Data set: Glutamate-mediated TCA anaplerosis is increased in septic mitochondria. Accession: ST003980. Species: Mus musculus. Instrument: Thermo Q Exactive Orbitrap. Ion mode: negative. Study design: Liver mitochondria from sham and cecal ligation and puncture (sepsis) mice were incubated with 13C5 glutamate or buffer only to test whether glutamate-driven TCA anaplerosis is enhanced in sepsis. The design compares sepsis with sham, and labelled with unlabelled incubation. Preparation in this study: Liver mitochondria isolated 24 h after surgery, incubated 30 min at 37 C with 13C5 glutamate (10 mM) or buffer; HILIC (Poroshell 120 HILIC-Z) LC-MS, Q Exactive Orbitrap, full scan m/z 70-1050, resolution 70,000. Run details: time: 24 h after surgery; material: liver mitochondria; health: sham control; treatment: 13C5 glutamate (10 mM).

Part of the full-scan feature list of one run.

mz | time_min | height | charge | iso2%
140.108 | 1.71 | 4.2e5 | - | -
99.259 | 1.71 | 2.1e5 | - | -
550.163 | 1.72 | 9.6e5 | - | -
94.030 | 1.72 | 6.5e5 | - | -
529.226 | 1.72 | 4.3e5 | - | -
73.030 | 1.72 | 2.0e5 | - | -
159.103 | 1.73 | 8.4e5 | - | -
341.099 | 1.74 | 2.1e6 | - | -
103.040 | 1.74 | 1.0e6 | - | -
161.046 | 1.74 | 7.7e5 | - | -
342.954 | 1.74 | 2.6e5 | - | -
401.150 | 1.74 | 2.4e5 | - | -
181.010 | 1.75 | 1.3e6 | - | -
71.013 | 1.75 | 3.4e5 | - | -
766.229 | 1.75 | 3.0e5 | - | -
208.060 | 1.76 | 9.9e5 | - | -
143.072 | 1.76 | 1.9e5 | - | -
101.025 | 1.77 | 1.0e6 | - | -
127.015 | 1.77 | 9.2e5 | - | -
125.025 | 1.77 | 1.9e5 | - | -
113.025 | 1.78 | 5.0e5 | - | -
522.184 | 1.78 | 4.7e5 | - | -
99.009 | 1.78 | 3.8e5 | - | -
179.014 | 1.79 | 9.0e5 | - | -
765.226 | 1.79 | 7.9e5 | - | -
550.204 | 1.79 | 6.7e5 | - | -
71.014 | 1.79 | 3.0e5 | - | -
99.147 | 1.80 | 5.0e5 | - | -
75.916 | 1.80 | 2.8e5 | - | -
443.100 | 1.81 | 2.1e5 | - | -
550.211 | 1.81 | 1.9e5 | - | -
490.161 | 1.82 | 8.2e5 | 1 | -
423.113 | 1.82 | 4.9e5 | - | -
85.030 | 1.82 | 1.9e5 | - | -
221.025 | 1.83 | 3.0e6 | - | -
179.014 | 1.83 | 1.5e6 | - | -
79.957 | 1.83 | 1.4e6 | - | -
134.047 | 1.83 | 8.7e5 | - | -
400.093 | 1.83 | 4.3e5 | - | -
119.035 | 1.83 | 4.0e5 | - | -
